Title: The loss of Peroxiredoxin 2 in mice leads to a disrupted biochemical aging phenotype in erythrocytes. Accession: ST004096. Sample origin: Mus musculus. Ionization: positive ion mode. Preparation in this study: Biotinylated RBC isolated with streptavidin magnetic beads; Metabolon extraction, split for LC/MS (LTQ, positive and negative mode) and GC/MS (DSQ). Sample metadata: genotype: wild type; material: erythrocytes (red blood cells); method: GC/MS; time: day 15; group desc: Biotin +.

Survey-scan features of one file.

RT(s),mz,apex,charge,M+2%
982,354.8,8.2e4,-,-
983,163.2,7.2e4,-,-
983,206.1,3.1e5,-,-
983,96.9,6.4e4,-,-
984,129.1,2.0e5,-,-
984,310.4,1.5e5,-,-
984,340.6,1.3e5,-,-
984,339.5,9.4e4,-,-
984,95.3,7.9e4,-,-
984,55.1,7.4e4,-,-
984,219.2,7.3e4,-,-
984,268.1,9.3e4,-,-
984,189.1,8.8e4,-,-
984,74.1,2.5e5,-,-
984,75.1,2.0e5,-,-
984,190.3,1.0e5,-,-
984,133.9,7.1e4,-,-
985,205.2,1.9e5,-,-
985,204.1,8.0e4,-,-
985,88.2,6.3e4,-,-
985,253.1,7.9e4,-,-
985,416.4,6.4e4,-,-
985,295.3,8.4e4,-,-
985,223.2,7.2e4,-,-
985,324.5,8.9e4,-,-
985,294.8,8.2e4,-,-
985,279.3,6.7e4,-,-
986,135.2,1.1e5,-,-
986,266.2,9.9e4,-,-
986,340.5,1.1e5,-,-
986,277.8,6.4e4,-,-
986,95.2,6.6e4,-,-
987,430.2,1.1e5,-,-
987,145.1,7.9e4,-,-
987,145.8,8.7e4,-,-
987,117.1,8.4e4,-,-
987,96.1,2.4e5,-,-
987,72.1,1.3e5,-,-
987,210.1,6.3e4,-,-
987,429.6,9.6e4,-,-
